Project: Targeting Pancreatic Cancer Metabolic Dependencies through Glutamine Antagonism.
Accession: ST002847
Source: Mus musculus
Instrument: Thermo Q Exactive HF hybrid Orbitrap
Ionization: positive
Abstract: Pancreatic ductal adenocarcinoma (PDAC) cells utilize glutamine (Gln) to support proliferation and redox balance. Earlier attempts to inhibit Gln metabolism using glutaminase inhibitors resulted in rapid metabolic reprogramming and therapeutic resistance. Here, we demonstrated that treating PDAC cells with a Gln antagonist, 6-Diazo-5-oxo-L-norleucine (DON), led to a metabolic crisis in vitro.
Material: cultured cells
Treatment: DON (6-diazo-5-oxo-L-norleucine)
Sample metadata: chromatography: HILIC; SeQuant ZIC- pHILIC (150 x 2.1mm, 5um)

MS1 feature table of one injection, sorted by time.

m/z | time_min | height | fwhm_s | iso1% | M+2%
122.0001 | 24.06 | 4.0e4 | 9 | - | -
266.8963 | 24.13 | 5.1e4 | 38 | - | -
212.1491 | 24.13 | 4.2e4 | 33 | - | -
103.9557 | 24.15 | 1.1e5 | 16 | - | -
212.1515 | 24.17 | 6.0e4 | 54 | - | -
710.2191 | 24.17 | 4.1e4 | 15 | - | -
212.0402 | 24.17 | 4.0e4 | 17 | - | -
241.1542 | 24.24 | 3.6e4 | 124 | - | -
121.9663 | 24.29 | 1.5e5 | 141 | - | -
128.9269 | 24.41 | 8.2e4 | 9 | - | -
130.9665 | 24.41 | 8.2e4 | 256 | - | -
140.9713 | 24.44 | 3.7e4 | 11 | - | -
139.1229 | 24.46 | 6.2e4 | 25 | - | -
100.1124 | 24.46 | 6.1e4 | 52 | - | -
116.0819 | 24.46 | 3.5e4 | 23 | - | -
102.1280 | 24.49 | 4.6e4 | 29 | - | -
170.0962 | 24.49 | 3.7e4 | 41 | - | -
256.0583 | 24.52 | 2.9e5 | 52 | - | -
121.9831 | 24.52 | 1.4e5 | 32 | - | -
122.0280 | 24.52 | 1.3e5 | 9 | - | -
357.9877 | 24.52 | 4.2e4 | 11 | - | -
317.9961 | 24.55 | 1.0e5 | 45 | - | -
122.0112 | 24.55 | 6.9e4 | 6 | - | -
84.9636 | 24.55 | 6.5e4 | 35 | - | -
186.9117 | 24.55 | 5.3e4 | 24 | - | -
332.8679 | 24.55 | 5.2e4 | 10 | - | -
158.1539 | 24.55 | 5.2e4 | 42 | - | -
121.9745 | 24.55 | 4.9e4 | 7 | - | -
78.0947 | 24.58 | 1.6e5 | 11 | - | -
405.1982 | 24.58 | 1.4e5 | 29 | - | -
103.9557 | 24.58 | 1.4e5 | 24 | - | -
129.2727 | 24.58 | 1.1e5 | 12 | - | -
122.0094 | 24.58 | 9.5e4 | 26 | - | -
164.9298 | 24.58 | 6.6e4 | 37 | - | -
127.0726 | 24.58 | 4.1e4 | 20 | - | -
129.0070 | 24.62 | 2.8e5 | 16 | - | -
78.0693 | 24.62 | 2.6e5 | 10 | - | -
128.9012 | 24.62 | 2.1e5 | 12 | - | -
78.0910 | 24.62 | 1.1e5 | 20 | - | -
128.9742 | 24.62 | 1.1e5 | 32 | - | -
78.0788 | 24.62 | 9.5e4 | 25 | - | -
78.0672 | 24.62 | 8.0e4 | 35 | - | -
128.6072 | 24.65 | 2.9e5 | 26 | - | -
121.9784 | 24.65 | 2.7e5 | 14 | - | -
301.4954 | 24.65 | 2.0e5 | 6 | - | -
778.8272 | 24.65 | 1.9e5 | 27 | - | -
822.7396 | 24.65 | 1.7e5 | 22 | - | -
360.8768 | 24.65 | 1.6e5 | 8 | - | -
129.4018 | 24.65 | 1.4e5 | 30 | - | -
78.0579 | 24.65 | 1.3e5 | 16 | - | -
128.5075 | 24.65 | 1.3e5 | 31 | - | -
214.0282 | 24.65 | 1.2e5 | 44 | - | -
122.0000 | 24.65 | 1.2e5 | 14 | - | -
121.9571 | 24.65 | 1.1e5 | 23 | - | -
340.9949 | 24.65 | 9.6e4 | 32 | - | -
783.7763 | 24.65 | 9.1e4 | 25 | - | -
464.8558 | 24.65 | 9.1e4 | 32 | - | -
168.9857 | 24.65 | 8.8e4 | 36 | - | -
273.8333 | 24.65 | 8.1e4 | 25 | - | -
78.0587 | 24.65 | 7.9e4 | 32 | - | -
226.9042 | 24.65 | 6.4e4 | 41 | - | -
78.0636 | 24.65 | 6.3e4 | 29 | - | -
78.0470 | 24.65 | 5.6e4 | 24 | - | -
930.7290 | 24.65 | 4.7e4 | 18 | - | -
976.6641 | 24.68 | 2.0e5 | 22 | - | -
234.9827 | 24.68 | 1.9e5 | 28 | - | -
811.8002 | 24.68 | 1.9e5 | 18 | - | -
169.9491 | 24.68 | 1.7e5 | 20 | - | -
751.7727 | 24.68 | 1.5e5 | 20 | - | -
866.7558 | 24.68 | 1.5e5 | 20 | - | -
78.0682 | 24.68 | 1.2e5 | 12 | - | -
122.0480 | 24.68 | 1.2e5 | 27 | - | -
559.8546 | 24.68 | 1.2e5 | 21 | - | -
121.9982 | 24.68 | 1.2e5 | 22 | - | -
626.2880 | 24.68 | 1.0e5 | 22 | 56 | -
121.9748 | 24.68 | 1.0e5 | 29 | - | -
758.8191 | 24.68 | 9.6e4 | 18 | - | -
122.0300 | 24.68 | 9.5e4 | 18 | - | -
78.0869 | 24.68 | 9.3e4 | 26 | - | -
78.0904 | 24.68 | 8.9e4 | 16 | - | -
765.2399 | 24.68 | 6.4e4 | 16 | - | -
78.0784 | 24.68 | 6.3e4 | 20 | - | -
78.0561 | 24.68 | 6.2e4 | 32 | - | -
655.3296 | 24.68 | 6.2e4 | 16 | - | -
93.7959 | 24.68 | 5.9e4 | 33 | - | -
422.8706 | 24.68 | 5.7e4 | 28 | - | -
845.2749 | 24.68 | 5.7e4 | 14 | - | -
613.3368 | 24.68 | 5.3e4 | 22 | - | -
78.0755 | 24.68 | 5.1e4 | 36 | - | -
612.8367 | 24.72 | 2.8e5 | 23 | - | -
685.8274 | 24.72 | 2.7e5 | 20 | - | -
687.7994 | 24.72 | 2.6e5 | 20 | - | -
398.8840 | 24.72 | 2.3e5 | 27 | - | -
488.0125 | 24.72 | 2.2e5 | 29 | - | -
990.7559 | 24.72 | 2.0e5 | 20 | - | -
804.7286 | 24.72 | 1.8e5 | 22 | - | -
78.0889 | 24.72 | 1.7e5 | 8 | - | -
802.7832 | 24.72 | 1.7e5 | 20 | - | -
866.7284 | 24.72 | 1.7e5 | 16 | - | -
895.7826 | 24.72 | 1.6e5 | 18 | - | -
762.7631 | 24.72 | 1.5e5 | 12 | - | -
689.7731 | 24.72 | 1.4e5 | 12 | - | -
122.0176 | 24.72 | 1.4e5 | 32 | - | -
152.9482 | 24.72 | 1.3e5 | 33 | - | -
606.2924 | 24.72 | 1.2e5 | 22 | 84 | -
122.0113 | 24.72 | 1.2e5 | 22 | - | -
582.3374 | 24.72 | 1.1e5 | 24 | - | -
712.2570 | 24.72 | 1.1e5 | 16 | - | -
122.0077 | 24.72 | 1.1e5 | 20 | - | -
520.3375 | 24.72 | 1.1e5 | 14 | - | -
128.9321 | 24.72 | 1.0e5 | 33 | - | -
359.2393 | 24.72 | 1.0e5 | 22 | - | -
593.3280 | 24.72 | 1.0e5 | 24 | - | -
317.9154 | 24.72 | 1.0e5 | 27 | - | -
122.0218 | 24.72 | 1.0e5 | 29 | - | -
128.8493 | 24.72 | 9.2e4 | 32 | - | -
78.1043 | 24.72 | 9.2e4 | 24 | - | -
686.3287 | 24.72 | 8.9e4 | 21 | - | -
78.0871 | 24.72 | 8.9e4 | 27 | - | -
121.9959 | 24.72 | 8.7e4 | 27 | - | -
78.0980 | 24.72 | 8.6e4 | 27 | - | -
842.8009 | 24.72 | 8.6e4 | 18 | - | -
78.0745 | 24.72 | 8.6e4 | 24 | - | -
122.0201 | 24.72 | 8.6e4 | 27 | - | -
121.9761 | 24.72 | 8.5e4 | 33 | - | -
907.2757 | 24.72 | 8.4e4 | 16 | 134 | -
509.3471 | 24.72 | 8.3e4 | 24 | - | -
93.7972 | 24.72 | 7.5e4 | 24 | - | -
121.9887 | 24.72 | 7.4e4 | 29 | - | -
803.2837 | 24.72 | 6.2e4 | 22 | - | -
638.7954 | 24.72 | 5.9e4 | 20 | - | -
121.9945 | 24.72 | 5.7e4 | 21 | - | -
78.1031 | 24.72 | 5.2e4 | 19 | - | -
78.1013 | 24.72 | 5.1e4 | 33 | - | -
128.9996 | 24.72 | 5.0e4 | 18 | - | -
78.0426 | 24.72 | 4.7e4 | 29 | - | -
78.0363 | 24.72 | 4.1e4 | 37 | - | -
968.7744 | 24.75 | 2.9e5 | 21 | 18 | -
928.7553 | 24.75 | 2.9e5 | 21 | - | -
923.6832 | 24.75 | 2.9e5 | 10 | - | -
477.8445 | 24.75 | 2.8e5 | 20 | - | -
78.0816 | 24.75 | 2.7e5 | 8 | - | -
667.7912 | 24.75 | 2.7e5 | 18 | - | -
248.9305 | 24.75 | 2.5e5 | 33 | - | -
890.6992 | 24.75 | 2.5e5 | 14 | - | -
729.7907 | 24.75 | 2.5e5 | 18 | - | -
694.8455 | 24.75 | 2.3e5 | 27 | - | -
932.7009 | 24.75 | 2.2e5 | 18 | - | -
864.7822 | 24.75 | 2.2e5 | 22 | - | -
875.7736 | 24.75 | 2.1e5 | 18 | - | -
740.7818 | 24.75 | 2.0e5 | 18 | - | -
837.7130 | 24.75 | 1.9e5 | 14 | - | -
833.7810 | 24.75 | 1.8e5 | 20 | - | -
771.7819 | 24.75 | 1.7e5 | 22 | - | -
813.7735 | 24.75 | 1.6e5 | 20 | - | -
844.7212 | 24.75 | 1.6e5 | 21 | - | -
169.9798 | 24.75 | 1.5e5 | 32 | - | -
910.7191 | 24.75 | 1.4e5 | 16 | - | -
78.0925 | 24.75 | 1.4e5 | 23 | - | -
128.5064 | 24.75 | 1.4e5 | 16 | - | -
78.1047 | 24.75 | 1.4e5 | 24 | - | -
793.7648 | 24.75 | 1.3e5 | 22 | - | -
753.7461 | 24.75 | 1.2e5 | 20 | - | -
316.9061 | 24.75 | 1.2e5 | 22 | - | -
659.2738 | 24.75 | 1.2e5 | 20 | - | -
542.3189 | 24.75 | 1.1e5 | 20 | 71 | -
943.6786 | 24.75 | 1.1e5 | 16 | - | -
78.0722 | 24.75 | 1.0e5 | 22 | - | -
500.3294 | 24.75 | 9.8e4 | 14 | - | -
859.7072 | 24.75 | 9.5e4 | 16 | - | -
674.8353 | 24.75 | 9.5e4 | 26 | - | -
897.7555 | 24.75 | 9.4e4 | 18 | - | -
467.3430 | 24.75 | 9.4e4 | 22 | 47 | -
122.0126 | 24.75 | 9.4e4 | 29 | - | -
697.3200 | 24.75 | 8.8e4 | 22 | 73 | -
84.9640 | 24.75 | 8.8e4 | 26 | - | -
635.3191 | 24.75 | 8.4e4 | 10 | - | -
946.7920 | 24.75 | 8.4e4 | 23 | - | -
818.2217 | 24.75 | 8.4e4 | 16 | - | -
870.2616 | 24.75 | 7.4e4 | 29 | - | -
121.9859 | 24.75 | 7.3e4 | 22 | - | -
488.1945 | 24.75 | 7.3e4 | 28 | - | -
93.7940 | 24.75 | 7.2e4 | 32 | - | -
517.8643 | 24.75 | 7.0e4 | 24 | - | -
129.0036 | 24.75 | 6.0e4 | 29 | - | -
467.3553 | 24.75 | 5.9e4 | 23 | - | -
357.9074 | 24.75 | 5.7e4 | 18 | - | -
87.3024 | 24.75 | 5.1e4 | 35 | - | -
78.0546 | 24.75 | 5.0e4 | 18 | - | -
233.8205 | 24.75 | 4.1e4 | 25 | - | -
234.1357 | 24.75 | 3.8e4 | 32 | - | -
791.7915 | 24.78 | 2.8e5 | 18 | - | -
122.0233 | 24.78 | 2.8e5 | 18 | - | -
727.8185 | 24.78 | 2.8e5 | 16 | - | -
601.8453 | 24.78 | 2.8e5 | 20 | - | -
844.7729 | 24.78 | 2.7e5 | 23 | - | -
643.8359 | 24.78 | 2.6e5 | 20 | - | -
78.0803 | 24.78 | 2.3e5 | 8 | - | -
848.7185 | 24.78 | 2.2e5 | 22 | - | -
610.8631 | 24.78 | 2.0e5 | 25 | - | -
